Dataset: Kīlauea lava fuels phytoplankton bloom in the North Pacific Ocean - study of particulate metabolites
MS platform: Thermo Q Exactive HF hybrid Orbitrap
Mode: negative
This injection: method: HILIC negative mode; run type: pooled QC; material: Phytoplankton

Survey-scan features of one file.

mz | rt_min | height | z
136.891 | 13.24 | 5.6e4 | -
112.985 | 13.24 | 5.3e4 | -
98.024 | 13.26 | 6.4e4 | -
111.019 | 13.27 | 5.9e4 | -
219.036 | 13.29 | 1.1e5 | -
222.930 | 13.29 | 1.0e5 | -
161.045 | 13.29 | 8.6e4 | -
103.998 | 13.29 | 7.1e4 | -
190.918 | 13.29 | 5.6e4 | -
179.056 | 13.30 | 3.1e5 | -
87.008 | 13.30 | 8.1e4 | -
76.997 | 13.30 | 5.5e4 | -
107.035 | 13.32 | 2.0e5 | -
164.939 | 13.32 | 7.5e4 | -
60.974 | 13.33 | 1.0e5 | -
89.023 | 13.35 | 8.4e4 | -
60.957 | 13.37 | 1.4e5 | -
114.935 | 13.38 | 2.9e5 | -
118.965 | 13.38 | 1.7e5 | -
60.979 | 13.40 | 1.3e5 | -
130.983 | 13.40 | 7.6e4 | -
103.039 | 13.40 | 7.1e4 | -
228.927 | 13.40 | 6.7e4 | -
61.002 | 13.41 | 1.9e5 | -
61.010 | 13.41 | 1.0e5 | -
193.973 | 13.41 | 5.0e4 | -
84.008 | 13.43 | 7.7e4 | -
185.003 | 13.43 | 7.0e4 | -
61.009 | 13.44 | 1.1e5 | -
157.997 | 13.44 | 8.4e4 | -
129.091 | 13.44 | 8.1e4 | -
60.869 | 13.46 | 3.1e5 | -
174.941 | 13.47 | 1.3e5 | -
227.719 | 13.47 | 1.0e5 | -
61.115 | 13.49 | 3.3e5 | -
138.019 | 13.49 | 6.9e4 | -
221.800 | 13.49 | 5.1e4 | -
169.098 | 13.50 | 4.8e4 | -
61.037 | 13.52 | 7.6e4 | -
193.973 | 13.52 | 6.8e4 | -
130.983 | 13.53 | 1.1e5 | -
199.170 | 13.53 | 7.1e4 | -
168.924 | 13.53 | 4.5e4 | -
208.941 | 13.55 | 7.8e4 | -
223.798 | 13.56 | 9.3e4 | -
87.008 | 13.60 | 6.4e4 | -
161.979 | 13.60 | 5.7e4 | -
194.905 | 13.61 | 2.3e5 | -
256.237 | 13.61 | 1.2e5 | -
164.939 | 13.64 | 7.4e4 | -
211.282 | 13.64 | 6.4e4 | -
98.966 | 13.66 | 2.9e5 | -
107.035 | 13.66 | 1.8e5 | -
132.056 | 13.66 | 1.1e5 | -
227.722 | 13.67 | 1.4e5 | -
109.040 | 13.67 | 1.3e5 | -
166.952 | 13.69 | 8.0e4 | -
154.947 | 13.70 | 9.3e4 | -
103.998 | 13.70 | 8.2e4 | -
162.976 | 13.70 | 6.9e4 | -
93.033 | 13.72 | 2.3e5 | -
214.080 | 13.72 | 2.2e5 | -
87.044 | 13.72 | 1.7e5 | -
181.014 | 13.72 | 5.8e4 | -
157.997 | 13.73 | 7.8e4 | -
98.024 | 13.73 | 6.8e4 | -
60.974 | 13.75 | 1.1e5 | -
115.003 | 13.76 | 1.1e5 | -
351.041 | 13.76 | 7.5e4 | -
311.898 | 13.76 | 6.3e4 | -
103.003 | 13.78 | 2.1e5 | -
85.028 | 13.80 | 5.6e4 | -
227.719 | 13.81 | 1.3e5 | -
228.070 | 13.81 | 7.2e4 | -
310.898 | 13.81 | 7.1e4 | -
212.873 | 13.81 | 5.7e4 | -
103.039 | 13.81 | 5.6e4 | -
350.868 | 13.83 | 1.5e5 | -
60.974 | 13.83 | 1.1e5 | -
133.017 | 13.83 | 8.9e4 | -
270.066 | 13.83 | 7.8e4 | -
211.282 | 13.83 | 5.4e4 | -
60.957 | 13.84 | 1.9e5 | -
112.985 | 13.84 | 5.7e4 | -
256.236 | 13.86 | 7.7e4 | -
146.045 | 13.86 | 7.6e4 | -
89.023 | 13.86 | 6.8e4 | -
264.943 | 13.87 | 8.5e4 | -
84.008 | 13.87 | 7.4e4 | -
149.962 | 13.89 | 1.2e5 | -
228.927 | 13.89 | 6.3e4 | -
206.952 | 13.90 | 3.2e5 | -
98.966 | 13.90 | 2.8e5 | -
312.397 | 13.90 | 6.9e4 | -
312.897 | 13.90 | 6.8e4 | -
283.637 | 13.92 | 1.0e5 | -
222.930 | 13.92 | 8.3e4 | -
61.115 | 13.93 | 3.3e5 | -
107.035 | 13.95 | 1.9e5 | -
160.979 | 13.96 | 2.1e5 | -
92.049 | 13.96 | 1.7e5 | -
190.918 | 13.98 | 9.4e4 | -
110.933 | 13.99 | 9.3e4 | -
154.947 | 13.99 | 8.5e4 | -
150.959 | 14.01 | 1.3e5 | -
212.834 | 14.01 | 1.1e5 | -
130.983 | 14.03 | 7.5e4 | -
61.027 | 14.04 | 2.0e5 | -
192.972 | 14.06 | 2.1e5 | -
112.985 | 14.06 | 5.5e4 | -
208.950 | 14.07 | 1.1e5 | -
61.010 | 14.07 | 9.2e4 | -
89.023 | 14.07 | 7.5e4 | -
311.898 | 14.07 | 6.8e4 | -
61.002 | 14.09 | 2.2e5 | -
109.040 | 14.09 | 1.3e5 | -
162.976 | 14.09 | 7.7e4 | -
284.268 | 14.09 | 7.5e4 | -
112.922 | 14.09 | 6.8e4 | -
116.938 | 14.09 | 6.1e4 | -
223.798 | 14.10 | 8.6e4 | -
85.028 | 14.13 | 6.4e4 | -
60.957 | 14.15 | 1.3e5 | -
60.967 | 14.15 | 8.1e4 | -
60.869 | 14.18 | 3.3e5 | -
115.075 | 14.18 | 2.3e5 | -
312.898 | 14.18 | 6.3e4 | -
228.070 | 14.19 | 8.2e4 | -
136.862 | 14.19 | 8.1e4 | -
199.170 | 14.21 | 5.7e4 | -
61.010 | 14.22 | 9.8e4 | -
115.003 | 14.22 | 6.5e4 | -
164.939 | 14.24 | 6.4e4 | -
103.988 | 14.26 | 1.0e5 | -
140.965 | 14.26 | 1.0e5 | -
94.963 | 14.29 | 9.6e4 | -
61.027 | 14.30 | 1.7e5 | -
129.091 | 14.30 | 9.7e4 | -
101.023 | 14.30 | 7.7e4 | -
130.983 | 14.30 | 7.0e4 | -
84.008 | 14.30 | 5.5e4 | -
223.046 | 14.32 | 1.9e5 | -
60.974 | 14.33 | 9.0e4 | -
256.237 | 14.33 | 9.0e4 | -
87.008 | 14.33 | 6.0e4 | -
171.138 | 14.35 | 9.9e4 | -
207.953 | 14.35 | 7.5e4 | -
60.979 | 14.35 | 7.2e4 | -
367.036 | 14.36 | 2.3e5 | -
214.833 | 14.36 | 1.1e5 | -
64.000 | 14.38 | 8.0e4 | -
205.159 | 14.39 | 2.4e5 | -
157.123 | 14.42 | 2.7e5 | -
527.827 | 14.47 | 3.5e5 | -
60.869 | 14.52 | 3.4e5 | -
96.984 | 14.67 | 3.5e5 | -
527.826 | 14.67 | 2.4e5 | -
331.842 | 14.71 | 2.3e5 | -
214.080 | 14.76 | 2.8e5 | -
450.779 | 14.76 | 2.7e5 | -
254.871 | 14.80 | 3.2e5 | -
135.944 | 14.82 | 2.8e5 | -
60.947 | 14.82 | 2.0e5 | -
116.933 | 14.83 | 2.9e5 | -
535.767 | 14.83 | 2.4e5 | -
115.075 | 14.86 | 2.3e5 | -
337.835 | 14.86 | 1.8e5 | -
213.073 | 14.89 | 2.8e5 | -
352.812 | 14.89 | 2.5e5 | -
97.030 | 14.92 | 3.0e5 | -
170.883 | 14.96 | 2.2e5 | -
61.027 | 14.96 | 2.2e5 | -
166.932 | 14.97 | 1.7e5 | -
227.718 | 14.99 | 1.9e5 | -
308.049 | 15.02 | 1.3e5 | -
237.124 | 15.02 | 1.2e5 | -
91.021 | 15.03 | 2.1e5 | -
97.029 | 15.03 | 2.0e5 | -
154.913 | 15.03 | 1.5e5 | -
132.983 | 15.05 | 2.4e5 | -
234.870 | 15.05 | 1.8e5 | -
272.855 | 15.06 | 3.1e5 | -
180.912 | 15.06 | 2.8e5 | -
274.888 | 15.06 | 1.8e5 | -
61.027 | 15.09 | 2.0e5 | -
60.957 | 15.09 | 1.9e5 | -
442.791 | 15.09 | 1.2e5 | -
259.840 | 15.11 | 1.3e5 | -
196.885 | 15.12 | 2.4e5 | -
97.965 | 15.12 | 1.0e5 | -
450.780 | 15.14 | 1.6e5 | -
560.877 | 15.14 | 1.2e5 | -
453.776 | 15.14 | 9.9e4 | -
503.758 | 15.15 | 1.5e5 | -
443.789 | 15.15 | 1.2e5 | -
60.869 | 15.17 | 3.4e5 | -
210.908 | 15.17 | 3.2e5 | -
326.350 | 15.18 | 1.0e5 | -
175.936 | 15.22 | 1.2e5 | -
435.302 | 15.22 | 8.9e4 | -
227.882 | 15.22 | 7.7e4 | -
141.000 | 15.23 | 2.5e5 | -
133.984 | 15.23 | 2.1e5 | -
494.770 | 15.23 | 1.8e5 | -
176.933 | 15.23 | 1.5e5 | -
60.974 | 15.23 | 1.1e5 | -
61.017 | 15.25 | 2.7e5 | -
61.010 | 15.25 | 1.2e5 | -
563.727 | 15.25 | 9.5e4 | -
60.967 | 15.26 | 1.6e5 | -
326.848 | 15.26 | 1.4e5 | -
256.236 | 15.26 | 9.2e4 | -
80.916 | 15.28 | 3.4e5 | -
334.837 | 15.28 | 1.6e5 | -
94.956 | 15.28 | 1.5e5 | -
237.125 | 15.28 | 1.5e5 | -
333.838 | 15.28 | 1.5e5 | -
60.967 | 15.28 | 1.4e5 | -
218.944 | 15.28 | 1.0e5 | -
78.918 | 15.29 | 2.9e5 | -
98.966 | 15.29 | 2.2e5 | -
276.866 | 15.29 | 1.3e5 | -
191.019 | 15.29 | 8.2e4 | -
127.896 | 15.31 | 1.5e5 | -
61.004 | 15.31 | 1.5e5 | -
132.056 | 15.31 | 1.4e5 | -
60.869 | 15.34 | 3.4e5 | -
252.915 | 15.34 | 2.1e5 | -
134.864 | 15.34 | 7.0e4 | -
129.091 | 15.35 | 9.0e4 | -
81.952 | 15.35 | 7.3e4 | -
222.925 | 15.35 | 7.2e4 | -
61.009 | 15.37 | 9.8e4 | -
149.962 | 15.37 | 8.6e4 | -
132.867 | 15.39 | 1.6e5 | -
284.268 | 15.39 | 8.1e4 | -
270.066 | 15.39 | 7.7e4 | -
350.868 | 15.40 | 1.0e5 | -
109.040 | 15.42 | 1.5e5 | -
165.019 | 15.42 | 1.1e5 | -
295.839 | 15.42 | 1.0e5 | -
199.170 | 15.42 | 7.4e4 | -
92.959 | 15.43 | 3.4e5 | -
107.035 | 15.43 | 2.2e5 | -
285.854 | 15.43 | 7.9e4 | -
287.850 | 15.45 | 1.0e5 | -
344.824 | 15.45 | 8.3e4 | -
166.932 | 15.45 | 7.1e4 | -
98.024 | 15.48 | 8.8e4 | -
87.008 | 15.48 | 6.9e4 | -
143.070 | 15.48 | 6.6e4 | -
210.972 | 15.51 | 9.8e4 | -
89.023 | 15.51 | 9.2e4 | -
103.988 | 15.51 | 8.7e4 | -
212.834 | 15.51 | 8.5e4 | -
114.935 | 15.52 | 3.3e5 | -
213.074 | 15.52 | 2.2e5 | -
247.872 | 15.52 | 6.3e4 | -
61.036 | 15.54 | 1.3e5 | -
121.043 | 15.54 | 6.4e4 | -
88.987 | 15.55 | 2.2e5 | -
117.040 | 15.59 | 1.3e5 | -
164.938 | 15.59 | 7.6e4 | -
93.960 | 15.59 | 6.3e4 | -
61.027 | 15.60 | 1.9e5 | -
128.967 | 15.60 | 1.3e5 | -
253.922 | 15.60 | 6.1e4 | -
148.112 | 15.60 | 4.7e4 | -
196.928 | 15.63 | 1.3e5 | -
317.829 | 15.65 | 9.0e4 | -
320.828 | 15.66 | 1.3e5 | -
352.812 | 15.69 | 6.6e4 | -
135.982 | 15.69 | 5.6e4 | -
117.928 | 15.71 | 2.4e5 | -
235.871 | 15.71 | 5.6e4 | -
61.011 | 15.72 | 1.1e5 | -
171.138 | 15.72 | 1.1e5 | -
156.000 | 15.74 | 1.3e5 | -
60.974 | 15.74 | 1.1e5 | -
85.028 | 15.74 | 6.2e4 | -
60.957 | 15.75 | 1.6e5 | -
227.723 | 15.75 | 1.2e5 | -
316.828 | 15.77 | 6.8e4 | -
166.054 | 15.79 | 3.2e5 | -
254.919 | 15.80 | 7.2e4 | -
190.918 | 15.80 | 6.7e4 | -
61.027 | 15.82 | 1.5e5 | -
95.024 | 15.82 | 7.5e4 | -
214.082 | 15.83 | 2.3e5 | -
150.950 | 15.85 | 8.3e4 | -
132.056 | 15.86 | 2.3e5 | -
91.029 | 15.86 | 2.2e5 | -
317.828 | 15.86 | 9.1e4 | -
60.979 | 15.86 | 8.4e4 | -
272.884 | 15.86 | 6.2e4 | -
135.982 | 15.86 | 5.6e4 | -
61.010 | 15.88 | 1.2e5 | -
318.827 | 15.88 | 1.1e5 | -
272.855 | 15.88 | 8.8e4 | -
60.978 | 15.88 | 8.5e4 | -
158.892 | 15.89 | 1.1e5 | -
164.895 | 15.91 | 1.3e5 | -
228.070 | 15.91 | 9.4e4 | -
89.023 | 15.91 | 7.3e4 | -
162.893 | 15.92 | 3.4e5 | -
160.892 | 15.92 | 2.1e5 | -
314.830 | 15.92 | 6.0e4 | -
156.894 | 15.94 | 2.0e5 | -
60.967 | 15.94 | 1.7e5 | -
159.893 | 15.94 | 1.7e5 | -
61.017 | 15.94 | 1.0e5 | -
208.950 | 15.94 | 6.1e4 | -
61.036 | 15.96 | 1.5e5 | -
161.893 | 15.96 | 1.3e5 | -
76.997 | 15.96 | 6.1e4 | -
176.932 | 15.96 | 6.0e4 | -
194.931 | 16.00 | 3.2e5 | -
60.974 | 16.00 | 1.2e5 | -
87.008 | 16.00 | 7.2e4 | -
216.853 | 16.00 | 5.6e4 | -
60.974 | 16.02 | 8.2e4 | -
164.938 | 16.02 | 7.1e4 | -
98.024 | 16.02 | 6.3e4 | -
386.034 | 16.07 | 9.6e4 | -
227.724 | 16.08 | 7.6e4 | -
112.985 | 16.08 | 6.5e4 | -
133.017 | 16.10 | 7.7e4 | -
140.982 | 16.13 | 1.6e5 | -
61.037 | 16.13 | 6.9e4 | -
87.008 | 16.13 | 6.6e4 | -
211.282 | 16.13 | 5.7e4 | -
109.040 | 16.14 | 3.6e5 | -
60.977 | 16.14 | 8.3e4 | -
108.936 | 16.16 | 1.1e5 | -
212.873 | 16.16 | 6.2e4 | -
156.000 | 16.17 | 1.3e5 | -
252.921 | 16.19 | 1.9e5 | -
316.891 | 16.21 | 7.1e4 | -
140.965 | 16.21 | 7.0e4 | -
120.954 | 16.22 | 7.3e4 | -
171.138 | 16.22 | 6.9e4 | -
60.979 | 16.24 | 8.5e4 | -
211.282 | 16.24 | 5.6e4 | -
61.017 | 16.25 | 1.4e5 | -
268.899 | 16.28 | 1.2e5 | -
61.011 | 16.31 | 1.2e5 | -
60.967 | 16.33 | 1.3e5 | -
195.931 | 16.34 | 1.2e5 | -
134.960 | 16.38 | 1.0e5 | -
129.091 | 16.38 | 9.0e4 | -
61.003 | 16.39 | 1.3e5 | -
92.024 | 16.39 | 8.5e4 | -
156.996 | 16.39 | 6.5e4 | -
61.027 | 16.41 | 2.0e5 | -
157.015 | 16.42 | 3.5e5 | -
107.035 | 16.42 | 3.0e5 | -
145.051 | 16.42 | 1.0e5 | -
120.954 | 16.42 | 8.5e4 | -
89.023 | 16.42 | 8.1e4 | -
222.930 | 16.42 | 7.9e4 | -
130.040 | 16.42 | 7.9e4 | -
157.012 | 16.42 | 7.3e4 | -
272.884 | 16.42 | 6.7e4 | -
60.947 | 16.44 | 1.9e5 | -
131.035 | 16.44 | 1.1e5 | -
109.040 | 16.45 | 2.6e5 | -
65.013 | 16.45 | 9.4e4 | -
154.905 | 16.45 | 6.5e4 | -
195.905 | 16.47 | 1.4e5 | -
118.040 | 16.47 | 7.5e4 | -
161.979 | 16.47 | 5.9e4 | -
91.029 | 16.48 | 1.3e5 | -
87.008 | 16.48 | 8.6e4 | -
68.013 | 16.48 | 7.2e4 | -
92.959 | 16.50 | 2.6e5 | -
112.985 | 16.50 | 6.1e4 | -
174.941 | 16.51 | 1.1e5 | -
208.950 | 16.53 | 9.0e4 | -
138.019 | 16.53 | 7.6e4 | -
60.973 | 16.53 | 7.5e4 | -
61.027 | 16.55 | 1.9e5 | -
118.926 | 16.55 | 1.6e5 | -
240.871 | 16.55 | 7.5e4 | -
256.236 | 16.55 | 6.8e4 | -
162.976 | 16.55 | 5.6e4 | -
114.933 | 16.56 | 2.7e5 | -
98.963 | 16.56 | 2.6e5 | -
61.004 | 16.56 | 1.0e5 | -
166.927 | 16.56 | 5.8e4 | -
61.017 | 16.58 | 1.1e5 | -
207.953 | 16.58 | 9.2e4 | -
214.832 | 16.58 | 7.9e4 | -
133.017 | 16.59 | 1.0e5 | -
85.028 | 16.61 | 7.4e4 | -
140.965 | 16.62 | 6.9e4 | -
60.966 | 16.65 | 1.2e5 | -
143.915 | 16.67 | 1.4e5 | -
270.066 | 16.67 | 7.2e4 | -
139.937 | 16.67 | 5.1e4 | -
61.017 | 16.68 | 9.8e4 | -
